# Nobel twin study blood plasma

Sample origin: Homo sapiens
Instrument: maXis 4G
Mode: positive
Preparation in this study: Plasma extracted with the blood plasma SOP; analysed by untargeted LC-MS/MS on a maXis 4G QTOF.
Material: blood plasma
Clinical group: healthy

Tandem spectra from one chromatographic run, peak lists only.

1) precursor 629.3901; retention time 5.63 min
- 120.080 = 183
- 145.099 = 200
- 214.165 = 157
- 227.178 = 154
- 272.208 = 138
- 281.229 = 154
- 299.133 = 145
- 345.139 = 200
- 381.319 = 786
- 382.319 = 537
- 399.328 = 1000
- 400.334 = 316
- 417.338 = 375
- 557.348 = 333

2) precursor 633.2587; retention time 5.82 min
- 239.118 = 201
- 271.144 = 137
- 281.127 = 102
- 299.141 = 848
- 315.132 = 143
- 321.132 = 127
- 326.130 = 106
- 427.143 = 124
- 429.177 = 112
- 439.177 = 116
- 514.254 = 106
- 599.279 = 108
- 631.241 = 135
- 633.255 = 1000

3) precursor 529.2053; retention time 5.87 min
- 83.025 = 94
- 123.118 = 39
- 124.017 = 54
- 165.069 = 53
- 199.018 = 56
- 307.166 = 136
- 309.178 = 60
- 353.175 = 308
- 354.180 = 44
- 409.119 = 55
- 455.653 = 55
- 498.490 = 56
- 507.515 = 73
- 529.209 = 1000

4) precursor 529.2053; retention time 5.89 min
- 185.022 = 160
- 188.120 = 190
- 230.166 = 156
- 250.004 = 141
- 259.089 = 171
- 321.203 = 141
- 333.202 = 152
- 342.171 = 138
- 429.169 = 134
- 435.188 = 160
- 503.095 = 149
- 507.489 = 171
- 519.503 = 164
- 529.208 = 1000

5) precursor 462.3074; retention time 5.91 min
- 139.024 = 134
- 163.147 = 200
- 165.162 = 140
- 169.060 = 128
- 184.078 = 155
- 215.108 = 355
- 239.091 = 176
- 253.122 = 140
- 267.174 = 185
- 268.268 = 275
- 285.183 = 484
- 286.274 = 1000
- 367.663 = 134
- 446.260 = 418

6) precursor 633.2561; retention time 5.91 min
- 110.070 = 185
- 151.077 = 190
- 183.094 = 190
- 224.090 = 273
- 226.075 = 172
- 238.118 = 177
- 239.118 = 164
- 241.098 = 193
- 283.107 = 180
- 299.103 = 260
- 299.142 = 965
- 301.125 = 255
- 302.126 = 174
- 633.254 = 1000

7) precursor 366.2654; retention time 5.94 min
- 81.091 = 94
- 85.028 = 194
- 107.089 = 97
- 117.069 = 97
- 123.111 = 135
- 131.001 = 132
- 163.008 = 97
- 185.095 = 119
- 190.130 = 164
- 201.093 = 108
- 247.084 = 97
- 278.978 = 113
- 282.073 = 100
- 366.268 = 1000

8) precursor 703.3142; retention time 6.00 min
- 84.081 = 396
- 119.090 = 258
- 179.085 = 198
- 198.163 = 217
- 243.146 = 230
- 300.760 = 194
- 344.149 = 184
- 352.163 = 194
- 479.259 = 207
- 535.977 = 226
- 579.931 = 184
- 664.463 = 244
- 692.690 = 184
- 703.317 = 1000

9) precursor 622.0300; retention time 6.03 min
- 165.943 = 37
- 187.943 = 42
- 205.121 = 67
- 217.127 = 46
- 227.926 = 44
- 267.938 = 49
- 269.937 = 43
- 332.941 = 47
- 349.967 = 49
- 393.972 = 84
- 455.985 = 39
- 477.997 = 44
- 540.003 = 159
- 622.028 = 1000

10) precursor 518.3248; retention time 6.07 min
- 86.097 = 112
- 104.109 = 479
- 123.118 = 114
- 125.000 = 98
- 184.072 = 1000
- 395.219 = 96
- 396.242 = 101
- 413.238 = 133
- 431.258 = 153
- 449.257 = 291
- 467.270 = 109
- 477.250 = 153
- 495.260 = 204
- 518.321 = 891

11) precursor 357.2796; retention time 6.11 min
- 81.071 = 264
- 95.085 = 216
- 119.087 = 227
- 137.060 = 201
- 145.061 = 204
- 145.109 = 197
- 157.101 = 212
- 161.134 = 398
- 177.119 = 178
- 203.179 = 234
- 259.105 = 201
- 262.196 = 186
- 275.199 = 212
- 357.282 = 1000

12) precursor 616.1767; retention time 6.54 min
- 186.965 = 22
- 467.098 = 22
- 468.098 = 25
- 484.128 = 40
- 496.160 = 40
- 497.139 = 144
- 498.150 = 380
- 499.156 = 92
- 500.145 = 31
- 557.163 = 453
- 558.169 = 141
- 559.174 = 45
- 614.182 = 109
- 616.177 = 1000

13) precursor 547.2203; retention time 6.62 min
- 99.047 = 253
- 189.096 = 295
- 210.090 = 304
- 257.093 = 318
- 281.089 = 410
- 314.106 = 313
- 341.116 = 599
- 427.165 = 277
- 428.171 = 235
- 484.196 = 258
- 529.204 = 544
- 530.207 = 1000
- 531.189 = 447
- 547.214 = 235

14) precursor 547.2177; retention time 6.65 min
- 87.070 = 177
- 115.965 = 319
- 159.080 = 190
- 172.073 = 226
- 182.081 = 169
- 190.087 = 185
- 197.086 = 222
- 253.098 = 242
- 267.098 = 185
- 341.108 = 214
- 512.199 = 226
- 528.000 = 270
- 529.211 = 601
- 530.189 = 1000

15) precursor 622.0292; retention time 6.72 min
- 255.212 = 176
- 256.215 = 39
- 273.221 = 59
- 290.926 = 58
- 311.946 = 34
- 331.952 = 39
- 393.974 = 48
- 411.982 = 40
- 415.972 = 43
- 437.198 = 43
- 477.984 = 39
- 540.010 = 111
- 558.027 = 47
- 622.031 = 1000

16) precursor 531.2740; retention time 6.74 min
- 81.034 = 16
- 111.044 = 36
- 118.084 = 26
- 119.086 = 1000
- 120.090 = 79
- 133.065 = 121
- 134.068 = 20
- 135.082 = 53
- 217.123 = 22
- 263.129 = 110
- 264.133 = 20
- 397.203 = 57
- 411.178 = 17
- 531.273 = 99

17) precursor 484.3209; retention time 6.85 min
- 127.031 = 131
- 129.050 = 120
- 167.061 = 101
- 184.074 = 122
- 185.100 = 167
- 186.100 = 113
- 335.256 = 138
- 363.248 = 235
- 364.249 = 157
- 381.259 = 287
- 382.266 = 221
- 440.333 = 1000
- 441.336 = 268
- 484.324 = 669

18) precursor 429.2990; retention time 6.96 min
- 110.069 = 134
- 119.087 = 251
- 135.116 = 173
- 137.140 = 138
- 143.085 = 138
- 184.074 = 131
- 203.178 = 191
- 204.183 = 166
- 230.196 = 134
- 263.165 = 145
- 314.285 = 159
- 365.821 = 134
- 395.194 = 173
- 429.300 = 1000

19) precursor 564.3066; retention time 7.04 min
- 86.097 = 192
- 136.921 = 143
- 146.980 = 1000
- 184.075 = 270
- 210.085 = 146
- 337.105 = 221
- 347.202 = 162
- 359.251 = 192
- 367.330 = 153
- 474.755 = 166
- 505.162 = 159
- 561.366 = 153
- 561.793 = 175
- 564.310 = 747

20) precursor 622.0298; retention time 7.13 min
- 104.107 = 94
- 184.078 = 72
- 228.918 = 47
- 240.094 = 52
- 245.931 = 69
- 269.933 = 63
- 287.949 = 56
- 341.174 = 60
- 505.224 = 55
- 540.010 = 146
- 564.325 = 57
- 589.256 = 52
- 620.239 = 53
- 622.030 = 1000

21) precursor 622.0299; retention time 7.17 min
- 104.108 = 49
- 248.918 = 73
- 249.090 = 33
- 287.024 = 47
- 287.941 = 54
- 290.930 = 52
- 315.948 = 44
- 329.965 = 53
- 455.986 = 49
- 475.981 = 37
- 477.982 = 68
- 505.224 = 51
- 539.998 = 123
- 622.031 = 1000

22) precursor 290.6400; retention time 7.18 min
- 112.992 = 752
- 136.934 = 881
- 149.035 = 515
- 162.946 = 624
- 181.027 = 455
- 183.975 = 426
- 184.078 = 1000
- 191.073 = 465
- 201.936 = 426
- 229.113 = 495
- 240.104 = 732
- 241.094 = 406
- 242.845 = 673
- 243.295 = 525

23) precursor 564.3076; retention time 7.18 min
- 86.095 = 298
- 104.107 = 494
- 177.997 = 199
- 332.264 = 190
- 333.262 = 202
- 486.272 = 159
- 504.321 = 148
- 505.185 = 151
- 505.232 = 472
- 506.235 = 185
- 543.222 = 145
- 561.278 = 304
- 562.286 = 148
- 564.314 = 1000

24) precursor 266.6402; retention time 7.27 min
- 104.111 = 905
- 109.098 = 500
- 139.035 = 676
- 162.951 = 500
- 167.052 = 622
- 174.906 = 500
- 220.909 = 514
- 223.058 = 595
- 226.818 = 676
- 227.125 = 514
- 232.997 = 514
- 236.087 = 581
- 240.097 = 1000
- 258.136 = 527

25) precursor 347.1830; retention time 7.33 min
- 84.083 = 33
- 151.111 = 38
- 161.096 = 27
- 195.057 = 31
- 205.159 = 36
- 221.119 = 27
- 230.238 = 27
- 243.079 = 34
- 305.134 = 108
- 306.138 = 43
- 313.284 = 30
- 331.226 = 33
- 345.245 = 35
- 347.184 = 1000

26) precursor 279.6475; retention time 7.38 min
- 86.096 = 300
- 104.108 = 300
- 118.920 = 134
- 124.999 = 451
- 136.931 = 224
- 154.939 = 59
- 162.947 = 143
- 166.063 = 82
- 180.957 = 113
- 181.026 = 88
- 184.073 = 578
- 185.078 = 100
- 240.101 = 1000
- 271.143 = 77

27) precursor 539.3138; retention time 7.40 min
- 86.096 = 50
- 104.107 = 22
- 125.000 = 129
- 146.981 = 43
- 178.000 = 13
- 184.073 = 1000
- 337.274 = 26
- 483.247 = 28
- 539.315 = 19

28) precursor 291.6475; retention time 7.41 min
- 86.096 = 335
- 104.108 = 354
- 112.991 = 183
- 118.920 = 288
- 124.999 = 548
- 136.931 = 152
- 184.073 = 673
- 216.982 = 147
- 233.154 = 142
- 240.100 = 909
- 241.104 = 140
- 249.186 = 1000
- 250.190 = 143
- 283.150 = 143

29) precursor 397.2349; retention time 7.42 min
- 84.075 = 37
- 85.029 = 29
- 97.067 = 22
- 137.098 = 29
- 138.128 = 23
- 159.090 = 26
- 163.152 = 30
- 184.072 = 37
- 192.956 = 22
- 235.169 = 27
- 249.018 = 24
- 359.257 = 30
- 377.272 = 25
- 397.237 = 1000

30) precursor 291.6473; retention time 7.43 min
- 104.108 = 560
- 118.922 = 288
- 125.000 = 370
- 159.083 = 150
- 162.947 = 177
- 166.065 = 240
- 180.957 = 246
- 181.028 = 266
- 184.073 = 625
- 233.153 = 185
- 240.100 = 1000
- 249.082 = 150
- 249.155 = 183
- 249.185 = 957

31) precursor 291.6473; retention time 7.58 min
- 91.056 = 161
- 104.107 = 423
- 112.990 = 176
- 118.922 = 161
- 154.940 = 230
- 162.947 = 277
- 172.100 = 186
- 180.957 = 302
- 181.028 = 203
- 184.073 = 1000
- 198.963 = 193
- 210.971 = 151
- 216.973 = 139
- 240.097 = 240

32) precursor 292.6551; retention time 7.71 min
- 86.096 = 428
- 93.073 = 307
- 115.958 = 289
- 124.998 = 434
- 135.925 = 307
- 136.934 = 404
- 162.950 = 675
- 180.959 = 325
- 184.072 = 1000
- 228.991 = 337
- 231.981 = 325
- 240.100 = 458
- 252.976 = 325
- 257.150 = 355

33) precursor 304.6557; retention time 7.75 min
- 81.074 = 168
- 95.088 = 248
- 112.993 = 152
- 122.100 = 152
- 180.956 = 199
- 184.073 = 1000
- 196.071 = 158
- 201.081 = 158
- 228.987 = 180
- 240.077 = 186
- 240.101 = 255
- 256.026 = 292
- 267.209 = 152
- 296.150 = 236

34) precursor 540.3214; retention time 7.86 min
- 86.096 = 78
- 104.107 = 810
- 125.000 = 159
- 146.982 = 273
- 184.074 = 990
- 240.098 = 118
- 339.291 = 226
- 478.328 = 68
- 485.267 = 135
- 496.345 = 59
- 510.786 = 74
- 511.794 = 67
- 537.810 = 61
- 540.322 = 1000

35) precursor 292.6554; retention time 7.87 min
- 104.106 = 373
- 105.106 = 186
- 119.051 = 194
- 131.002 = 293
- 136.933 = 198
- 162.947 = 354
- 171.959 = 175
- 184.072 = 882
- 185.078 = 266
- 201.931 = 376
- 210.966 = 202
- 240.101 = 1000
- 241.102 = 380
- 286.022 = 198

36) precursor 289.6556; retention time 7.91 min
- 125.003 = 170
- 136.932 = 119
- 143.000 = 108
- 167.112 = 106
- 174.992 = 115
- 181.030 = 110
- 184.074 = 274
- 205.025 = 123
- 240.101 = 1000
- 255.001 = 127
- 268.152 = 178
- 272.989 = 130
- 277.155 = 406
- 286.160 = 219

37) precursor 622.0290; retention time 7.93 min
- 104.106 = 48
- 184.073 = 52
- 188.095 = 80
- 229.921 = 52
- 245.945 = 45
- 289.945 = 46
- 311.951 = 53
- 331.962 = 63
- 363.294 = 61
- 477.990 = 48
- 540.004 = 123
- 542.330 = 71
- 558.016 = 48
- 622.030 = 1000

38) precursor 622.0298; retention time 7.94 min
- 140.073 = 46
- 184.074 = 44
- 212.913 = 93
- 245.936 = 46
- 246.919 = 79
- 247.932 = 54
- 294.944 = 47
- 329.960 = 44
- 363.289 = 97
- 477.997 = 75
- 540.003 = 133
- 542.321 = 59
- 558.009 = 68
- 622.031 = 1000

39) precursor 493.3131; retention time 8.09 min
- 86.095 = 55
- 104.107 = 306
- 125.000 = 160
- 163.012 = 13
- 181.027 = 15
- 184.073 = 1000
- 185.077 = 18
- 249.185 = 17
- 258.106 = 22
- 259.117 = 30
- 313.277 = 62
- 478.334 = 52
- 491.327 = 13
- 493.314 = 674

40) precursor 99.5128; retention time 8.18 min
- 79.017 = 68
- 83.999 = 78
- 87.002 = 55
- 88.004 = 650
- 89.002 = 24
- 92.985 = 60
- 96.977 = 68
- 97.010 = 1000
- 98.006 = 210

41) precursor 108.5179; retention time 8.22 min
- 85.008 = 278
- 87.003 = 1000
- 89.009 = 189
- 94.013 = 308
- 96.013 = 402
- 96.998 = 189
- 98.014 = 225

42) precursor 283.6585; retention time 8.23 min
- 95.086 = 384
- 104.109 = 182
- 125.001 = 245
- 144.997 = 211
- 157.018 = 160
- 174.037 = 160
- 184.073 = 1000
- 186.784 = 164
- 231.902 = 173
- 247.109 = 258
- 247.989 = 173
- 256.022 = 164
- 272.996 = 182
- 274.961 = 204

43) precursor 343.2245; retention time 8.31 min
- 135.046 = 634
- 135.116 = 451
- 141.077 = 392
- 147.119 = 542
- 157.103 = 320
- 175.149 = 386
- 183.121 = 320
- 278.877 = 333
- 303.237 = 673
- 304.235 = 386
- 306.872 = 333
- 325.217 = 1000
- 325.262 = 726
- 341.244 = 327

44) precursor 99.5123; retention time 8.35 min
- 84.018 = 65
- 87.003 = 85
- 88.004 = 675
- 89.005 = 83
- 96.008 = 131
- 97.010 = 1000
- 97.954 = 83
- 98.009 = 271

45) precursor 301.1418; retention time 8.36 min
- 83.049 = 68
- 86.096 = 64
- 98.970 = 52
- 105.068 = 129
- 109.097 = 52
- 125.089 = 64
- 129.091 = 62
- 143.089 = 73
- 149.145 = 56
- 205.940 = 65
- 245.077 = 53
- 258.948 = 58
- 267.901 = 56
- 301.141 = 1000

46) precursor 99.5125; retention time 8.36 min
- 76.018 = 320
- 78.999 = 255
- 87.004 = 105
- 88.003 = 395
- 89.002 = 160
- 93.003 = 116
- 94.026 = 109
- 95.996 = 150
- 97.009 = 1000
- 97.949 = 78
- 98.004 = 109

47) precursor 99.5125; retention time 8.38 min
- 78.998 = 105
- 87.003 = 166
- 88.004 = 495
- 88.027 = 105
- 88.900 = 59
- 96.008 = 71
- 97.010 = 1000
- 97.083 = 84
- 98.006 = 207

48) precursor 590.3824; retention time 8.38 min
- 81.073 = 72
- 104.110 = 232
- 105.036 = 77
- 125.004 = 104
- 177.097 = 73
- 184.073 = 888
- 240.024 = 89
- 258.111 = 93
- 330.774 = 80
- 394.942 = 81
- 479.063 = 86
- 487.922 = 78
- 523.681 = 73
- 590.378 = 1000

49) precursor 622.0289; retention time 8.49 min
- 104.112 = 82
- 184.072 = 211
- 238.936 = 69
- 243.935 = 72
- 244.899 = 72
- 267.940 = 79
- 269.936 = 129
- 287.945 = 68
- 440.043 = 82
- 519.731 = 77
- 540.013 = 96
- 558.009 = 77
- 571.307 = 69
- 622.030 = 1000

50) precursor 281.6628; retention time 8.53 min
- 81.070 = 182
- 112.991 = 158
- 136.928 = 147
- 162.950 = 130
- 180.959 = 151
- 184.073 = 667
- 184.854 = 133
- 209.195 = 147
- 226.893 = 133
- 233.903 = 138
- 236.883 = 154
- 240.102 = 1000
- 247.244 = 156
- 259.891 = 177

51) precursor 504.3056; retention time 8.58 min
- 104.109 = 220
- 136.933 = 205
- 158.917 = 197
- 184.073 = 272
- 238.051 = 205
- 341.301 = 378
- 367.317 = 575
- 443.254 = 339
- 443.684 = 339
- 461.269 = 559
- 462.270 = 323
- 487.335 = 217
- 501.314 = 283
- 504.302 = 1000

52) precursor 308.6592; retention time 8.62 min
- 95.087 = 463
- 158.025 = 328
- 167.041 = 275
- 178.916 = 275
- 184.073 = 1000
- 196.934 = 328
- 218.870 = 496
- 237.993 = 459
- 240.098 = 455
- 256.015 = 344
- 265.114 = 336
- 272.989 = 291
- 274.000 = 336
- 298.158 = 369

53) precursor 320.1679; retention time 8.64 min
- 81.068 = 292
- 95.085 = 358
- 104.107 = 593
- 184.076 = 473
- 198.088 = 412
- 240.099 = 461
- 255.997 = 535
- 256.027 = 1000
- 267.270 = 416
- 291.174 = 531
- 299.672 = 946
- 309.664 = 420
- 312.018 = 375
- 314.033 = 543

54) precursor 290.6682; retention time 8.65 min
- 104.109 = 405
- 109.101 = 428
- 136.932 = 417
- 139.029 = 595
- 169.042 = 482
- 184.073 = 1000
- 198.088 = 440
- 224.105 = 482
- 237.992 = 298
- 240.044 = 351
- 240.101 = 470
- 256.009 = 518
- 258.015 = 310
- 260.006 = 292

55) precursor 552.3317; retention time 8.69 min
- 86.096 = 51
- 104.108 = 175
- 124.999 = 75
- 184.074 = 1000
- 185.076 = 68
- 223.995 = 28
- 506.360 = 140
- 524.262 = 31
- 524.373 = 153
- 525.379 = 69
- 549.362 = 25
- 550.388 = 242
- 550.831 = 52
- 552.333 = 200

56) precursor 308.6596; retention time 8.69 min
- 95.087 = 609
- 102.093 = 326
- 104.108 = 582
- 170.910 = 435
- 184.076 = 989
- 196.934 = 304
- 198.087 = 413
- 199.930 = 364
- 209.198 = 359
- 240.101 = 1000
- 256.005 = 766
- 273.006 = 560
- 274.038 = 413
- 299.674 = 837

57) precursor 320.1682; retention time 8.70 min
- 94.074 = 436
- 95.089 = 555
- 109.103 = 393
- 113.134 = 478
- 114.064 = 444
- 169.055 = 376
- 184.078 = 1000
- 198.922 = 521
- 204.192 = 410
- 291.178 = 590
- 296.123 = 607
- 299.676 = 632
- 312.019 = 478
- 314.031 = 385

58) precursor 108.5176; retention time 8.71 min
- 77.999 = 383
- 87.003 = 979
- 88.003 = 468
- 96.010 = 915
- 97.007 = 862
- 97.126 = 372
- 98.015 = 1000
- 99.014 = 394
- 106.016 = 830

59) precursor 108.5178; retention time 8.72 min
- 78.998 = 239
- 86.017 = 233
- 87.005 = 517
- 88.004 = 80
- 89.009 = 182
- 96.009 = 523
- 97.010 = 1000
- 98.000 = 222
- 105.019 = 222
- 106.027 = 312
- 107.015 = 233

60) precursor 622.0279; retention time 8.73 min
- 104.106 = 82
- 184.074 = 615
- 245.937 = 103
- 246.921 = 61
- 269.940 = 70
- 271.093 = 49
- 283.012 = 47
- 290.924 = 57
- 330.031 = 53
- 341.304 = 102
- 443.251 = 71
- 475.972 = 55
- 606.297 = 49
- 622.030 = 1000

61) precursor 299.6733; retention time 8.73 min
- 95.086 = 505
- 119.086 = 411
- 125.094 = 421
- 133.099 = 474
- 184.068 = 400
- 185.077 = 400
- 190.925 = 495
- 192.911 = 432
- 237.121 = 432
- 239.178 = 421
- 273.022 = 432
- 273.887 = 421
- 283.172 = 442
- 299.674 = 1000

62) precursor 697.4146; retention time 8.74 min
- 184.074 = 109
- 205.095 = 19
- 232.090 = 18
- 271.111 = 40
- 271.160 = 23
- 373.841 = 17
- 391.201 = 25
- 506.269 = 24
- 525.289 = 24
- 648.292 = 20
- 648.452 = 17
- 693.458 = 19
- 694.465 = 82
- 697.413 = 1000

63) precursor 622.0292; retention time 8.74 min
- 166.962 = 55
- 184.073 = 401
- 203.053 = 54
- 225.040 = 55
- 228.913 = 66
- 245.933 = 59
- 291.938 = 59
- 351.961 = 54
- 352.954 = 56
- 394.972 = 52
- 416.950 = 51
- 540.016 = 142
- 579.231 = 58
- 622.025 = 1000

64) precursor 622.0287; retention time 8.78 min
- 125.994 = 36
- 165.093 = 54
- 184.070 = 38
- 232.924 = 36
- 245.941 = 52
- 289.937 = 66
- 290.935 = 33
- 341.312 = 75
- 349.968 = 34
- 475.991 = 59
- 477.985 = 76
- 505.421 = 43
- 540.007 = 171
- 622.028 = 1000

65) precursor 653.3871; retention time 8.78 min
- 136.932 = 30
- 158.997 = 36
- 165.091 = 120
- 184.069 = 40
- 227.094 = 41
- 233.086 = 51
- 255.920 = 33
- 327.253 = 30
- 355.225 = 52
- 356.230 = 41
- 443.345 = 39
- 650.426 = 78
- 651.440 = 46
- 653.387 = 1000

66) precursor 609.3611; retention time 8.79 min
- 151.070 = 23
- 184.073 = 146
- 185.075 = 28
- 189.161 = 21
- 287.042 = 24
- 315.176 = 23
- 497.244 = 74
- 511.266 = 24
- 562.291 = 32
- 606.370 = 42
- 606.424 = 48
- 607.351 = 21
- 607.438 = 39
- 609.363 = 1000

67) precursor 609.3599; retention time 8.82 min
- 93.069 = 38
- 141.892 = 42
- 167.114 = 36
- 181.106 = 48
- 184.073 = 211
- 198.116 = 35
- 214.086 = 35
- 365.133 = 38
- 399.326 = 41
- 493.261 = 35
- 499.323 = 40
- 589.442 = 39
- 606.418 = 109
- 609.363 = 1000

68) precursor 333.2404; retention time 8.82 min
- 81.072 = 49
- 83.086 = 49
- 85.098 = 64
- 122.105 = 56
- 153.999 = 71
- 162.959 = 50
- 170.005 = 59
- 175.153 = 61
- 188.045 = 66
- 203.017 = 50
- 243.055 = 49
- 249.143 = 52
- 294.098 = 59
- 333.242 = 1000

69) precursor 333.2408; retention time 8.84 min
- 113.061 = 121
- 117.069 = 153
- 129.070 = 124
- 141.068 = 109
- 161.138 = 102
- 218.873 = 141
- 237.189 = 119
- 240.102 = 139
- 268.272 = 193
- 272.989 = 109
- 314.031 = 196
- 315.292 = 149
- 331.265 = 158
- 333.237 = 1000

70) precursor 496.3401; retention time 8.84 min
- 83.052 = 61
- 104.108 = 316
- 124.999 = 114
- 184.074 = 536
- 185.077 = 119
- 283.280 = 56
- 303.670 = 55
- 421.194 = 66
- 433.312 = 56
- 454.753 = 63
- 480.288 = 73
- 493.339 = 80
- 494.285 = 68
- 496.344 = 1000

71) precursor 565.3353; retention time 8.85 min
- 184.073 = 46
- 205.054 = 39
- 241.919 = 41
- 253.082 = 41
- 262.093 = 42
- 267.122 = 41
- 478.344 = 46
- 493.238 = 42
- 521.276 = 50
- 524.360 = 40
- 528.280 = 46
- 562.387 = 75
- 563.383 = 48
- 565.339 = 1000

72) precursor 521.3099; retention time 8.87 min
- 86.098 = 80
- 104.108 = 441
- 125.000 = 66
- 135.082 = 20
- 184.073 = 1000
- 185.075 = 40
- 189.011 = 20
- 258.109 = 29
- 341.307 = 36
- 506.356 = 60
- 507.372 = 16
- 519.284 = 17
- 519.409 = 42
- 521.309 = 426

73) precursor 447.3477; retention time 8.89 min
- 107.088 = 318
- 133.102 = 477
- 159.116 = 339
- 175.147 = 419
- 182.104 = 227
- 189.164 = 339
- 317.255 = 281
- 387.331 = 693
- 401.327 = 329
- 411.321 = 596
- 429.341 = 1000
- 445.288 = 274
- 445.334 = 303
- 447.353 = 953

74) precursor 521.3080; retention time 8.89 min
- 86.096 = 38
- 104.107 = 377
- 124.999 = 135
- 166.068 = 27
- 184.073 = 1000
- 185.081 = 26
- 341.306 = 35
- 420.030 = 33
- 504.356 = 23
- 506.362 = 50
- 518.375 = 30
- 519.334 = 24
- 519.410 = 30
- 521.306 = 413

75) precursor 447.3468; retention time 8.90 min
- 162.950 = 134
- 181.037 = 224
- 249.144 = 126
- 261.190 = 134
- 276.114 = 124
- 295.191 = 126
- 387.329 = 271
- 388.337 = 155
- 401.345 = 495
- 402.349 = 152
- 405.261 = 126
- 411.328 = 307
- 429.340 = 415
- 447.353 = 1000

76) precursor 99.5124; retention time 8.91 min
- 77.999 = 130
- 79.998 = 37
- 87.007 = 297
- 88.005 = 1000
- 90.949 = 104
- 97.009 = 943
- 98.009 = 661

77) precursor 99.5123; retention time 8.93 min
- 76.930 = 50
- 78.999 = 389
- 87.012 = 77
- 88.005 = 409
- 89.002 = 150
- 89.038 = 40
- 89.071 = 32
- 97.010 = 1000
- 98.000 = 177

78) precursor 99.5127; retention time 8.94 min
- 78.001 = 51
- 79.000 = 342
- 83.998 = 54
- 87.004 = 41
- 88.005 = 732
- 89.003 = 84
- 96.012 = 160
- 97.009 = 1000
- 98.006 = 244

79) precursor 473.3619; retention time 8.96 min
- 81.068 = 500
- 95.086 = 806
- 165.166 = 452
- 205.199 = 443
- 279.223 = 484
- 289.016 = 452
- 299.237 = 589
- 315.173 = 524
- 316.168 = 686
- 355.256 = 613
- 435.334 = 452
- 437.332 = 653
- 455.349 = 1000
- 456.353 = 524

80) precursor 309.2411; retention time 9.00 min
- 108.080 = 89
- 158.074 = 115
- 163.110 = 94
- 171.014 = 85
- 186.099 = 77
- 218.873 = 87
- 240.114 = 77
- 243.918 = 85
- 263.138 = 89
- 265.179 = 87
- 283.176 = 77
- 284.193 = 96
- 307.270 = 92
- 309.240 = 1000

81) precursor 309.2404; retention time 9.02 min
- 95.085 = 124
- 115.075 = 104
- 124.997 = 77
- 181.085 = 82
- 184.125 = 91
- 192.818 = 97
- 208.129 = 104
- 233.058 = 82
- 233.120 = 88
- 253.065 = 88
- 261.932 = 88
- 270.162 = 113
- 274.095 = 117
- 309.245 = 1000

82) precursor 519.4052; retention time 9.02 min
- 104.105 = 156
- 119.084 = 167
- 121.103 = 133
- 163.149 = 151
- 167.105 = 119
- 184.072 = 1000
- 205.162 = 129
- 223.170 = 354
- 277.210 = 148
- 345.282 = 238
- 405.301 = 204
- 501.409 = 113
- 517.374 = 148
- 519.403 = 343

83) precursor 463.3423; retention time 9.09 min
- 85.067 = 294
- 151.114 = 404
- 155.087 = 281
- 184.074 = 830
- 329.251 = 477
- 389.326 = 264
- 398.757 = 285
- 427.319 = 681
- 429.335 = 702
- 445.336 = 349
- 446.339 = 396
- 447.345 = 319
- 461.321 = 285
- 463.338 = 1000

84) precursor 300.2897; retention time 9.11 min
- 85.100 = 103
- 95.089 = 132
- 111.119 = 178
- 123.121 = 101
- 145.064 = 92
- 156.893 = 99
- 163.133 = 105
- 167.002 = 94
- 181.210 = 90
- 265.114 = 123
- 274.143 = 90
- 279.129 = 90
- 284.273 = 132
- 300.291 = 1000

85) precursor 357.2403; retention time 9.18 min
- 120.084 = 35
- 131.084 = 26
- 191.008 = 30
- 267.213 = 24
- 279.020 = 24
- 286.226 = 25
- 299.262 = 26
- 314.291 = 31
- 326.243 = 62
- 339.299 = 24
- 355.131 = 25
- 355.226 = 25
- 355.282 = 66
- 357.240 = 1000

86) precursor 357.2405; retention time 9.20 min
- 115.965 = 64
- 132.958 = 40
- 133.970 = 48
- 163.154 = 49
- 184.076 = 67
- 245.223 = 42
- 249.191 = 40
- 285.234 = 51
- 298.252 = 39
- 310.850 = 39
- 313.183 = 42
- 317.247 = 54
- 355.279 = 74
- 357.242 = 1000

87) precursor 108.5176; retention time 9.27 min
- 77.998 = 120
- 79.935 = 107
- 86.004 = 161
- 87.005 = 575
- 91.009 = 97
- 92.971 = 57
- 96.010 = 1000
- 97.009 = 451
- 98.012 = 288
- 106.015 = 217

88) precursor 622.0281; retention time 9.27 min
- 184.076 = 90
- 208.973 = 46
- 245.937 = 69
- 248.913 = 75
- 291.941 = 73
- 351.958 = 54
- 413.974 = 64
- 455.983 = 46
- 475.992 = 56
- 539.992 = 63
- 541.019 = 64
- 619.440 = 662
- 620.445 = 236
- 622.031 = 1000

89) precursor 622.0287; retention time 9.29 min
- 166.084 = 35
- 184.073 = 61
- 245.932 = 33
- 247.932 = 37
- 287.952 = 46
- 291.940 = 36
- 352.944 = 33
- 413.985 = 36
- 539.998 = 78
- 557.999 = 39
- 579.321 = 31
- 619.435 = 378
- 620.441 = 73
- 622.029 = 1000

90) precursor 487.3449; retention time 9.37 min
- 149.098 = 82
- 184.075 = 86
- 189.163 = 65
- 201.131 = 71
- 245.224 = 70
- 299.258 = 92
- 421.375 = 134
- 431.349 = 145
- 435.335 = 78
- 455.348 = 79
- 468.381 = 73
- 473.361 = 115
- 485.324 = 366
- 487.343 = 1000

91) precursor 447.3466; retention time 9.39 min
- 97.098 = 399
- 122.977 = 484
- 181.123 = 477
- 184.073 = 778
- 301.214 = 882
- 308.118 = 405
- 387.325 = 582
- 405.333 = 451
- 427.322 = 451
- 429.342 = 1000
- 430.331 = 477
- 431.349 = 817
- 445.340 = 438
- 447.346 = 712
